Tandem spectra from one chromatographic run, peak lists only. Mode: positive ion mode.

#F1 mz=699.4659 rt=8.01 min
226.9502 <1>;
699.4659 <100>

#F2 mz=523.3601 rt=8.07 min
243.1196 <1>;
283.2622 <6>;
523.3597 <100>

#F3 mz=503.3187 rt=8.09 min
128.9533 <2>;
283.2629 <6>;
284.2684 <1>;
501.3760 <1>;
503.3181 <100>

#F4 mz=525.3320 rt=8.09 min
284.2708 <3>;
523.3590 <43>;
523.6056 <3>;
525.3317 <100>

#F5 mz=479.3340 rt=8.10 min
89.0607 <5>;
133.0838 <5>;
216.9216 <10>;
283.2643 <18>;
284.2686 <9>;
479.3355 <100>

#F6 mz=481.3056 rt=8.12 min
158.9652 <2>;
283.2635 <6>;
479.3326 <4>;
481.3043 <100>

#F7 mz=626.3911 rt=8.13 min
80.9494 <2>;
90.9768 <2>;
158.9625 <3>;
200.9496 <1>;
226.9527 <4>;
331.9513 <2>;
394.9738 <2>;
456.9917 <2>;
477.9894 <2>;
478.9946 <2>;
540.0013 <3>;
541.0074 <6>;
559.0284 <2>;
622.0295 <2>;
622.9456 <2>;
623.0313 <66>;
624.0281 <15>;
626.3918 <100>

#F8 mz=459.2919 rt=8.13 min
200.2020 <8>;
227.2015 <8>;
283.2662 <22>;
457.3547 <9>;
459.2919 <100>

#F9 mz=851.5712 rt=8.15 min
226.9511 <1>;
851.5702 <100>

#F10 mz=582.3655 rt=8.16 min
140.0653 <1>;
309.2765 <3>;
310.2804 <1>;
582.3661 <100>

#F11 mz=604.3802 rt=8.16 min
158.9623 <9>;
200.9520 <24>;
216.9235 <6>;
262.9196 <5>;
538.3456 <5>;
604.3817 <100>

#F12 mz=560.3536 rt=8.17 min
226.9478 <1>;
309.2769 <2>;
310.2763 <1>;
560.3535 <100>

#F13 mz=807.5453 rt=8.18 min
807.5452 <100>

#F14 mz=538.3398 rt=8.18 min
200.9514 <2>;
309.2790 <4>;
310.2821 <1>;
538.3392 <100>

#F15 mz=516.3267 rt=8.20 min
309.2781 <4>;
310.2802 <1>;
516.3262 <100>

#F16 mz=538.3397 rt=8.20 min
64.9774 <1>;
80.9471 <1>;
200.9499 <7>;
309.2815 <2>;
311.2907 <1>;
538.3400 <100>

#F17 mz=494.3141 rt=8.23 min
90.9753 <1>;
149.1314 <1>;
158.9642 <2>;
226.9520 <1>;
309.2737 <2>;
310.2805 <2>;
494.3128 <100>

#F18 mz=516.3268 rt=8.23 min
515.3445 <2>;
516.3271 <100>

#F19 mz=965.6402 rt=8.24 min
158.9637 <1>;
200.9531 <1>;
216.9220 <1>;
226.9510 <3>;
310.2797 <1>;
352.9136 <1>;
488.9001 <1>;
965.6404 <100>

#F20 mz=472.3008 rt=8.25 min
90.9742 <7>;
200.9522 <20>;
309.2769 <10>;
472.3022 <100>

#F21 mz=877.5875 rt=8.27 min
877.5870 <100>

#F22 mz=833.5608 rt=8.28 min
833.5610 <100>

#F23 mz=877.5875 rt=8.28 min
200.9506 <1>;
226.9501 <1>;
876.0381 <1>;
877.5864 <100>

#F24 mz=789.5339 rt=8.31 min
789.5345 <100>

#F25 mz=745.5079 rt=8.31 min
200.9516 <1>;
336.9270 <1>;
745.5084 <100>

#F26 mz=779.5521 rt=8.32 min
158.9645 <9>;
200.9520 <7>;
216.9217 <6>;
226.9508 <9>;
242.9309 <4>;
307.2609 <4>;
309.2790 <13>;
310.9266 <7>;
368.8872 <6>;
401.2992 <4>;
754.4706 <5>;
776.4611 <5>;
779.5516 <100>

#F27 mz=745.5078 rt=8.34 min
200.9511 <1>;
745.5082 <100>

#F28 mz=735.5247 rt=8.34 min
200.9516 <2>;
226.9511 <1>;
309.2785 <2>;
735.5227 <100>

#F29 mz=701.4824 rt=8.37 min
158.9614 <1>;
226.9500 <3>;
699.4449 <1>;
701.4817 <100>

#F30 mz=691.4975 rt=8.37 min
200.9512 <1>;
216.9220 <1>;
226.9502 <1>;
691.4972 <100>

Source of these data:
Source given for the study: Marine Sediment
Mass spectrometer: impact
Sample: material: marine reef sediment; extract: 50% methanol; method: C18 RP-UHPLC, positive mode, Bruker maXis Impact
Data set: SEED Sediment Samples Dec 2018
Keywords: Marine Sediment, Reef, Soil
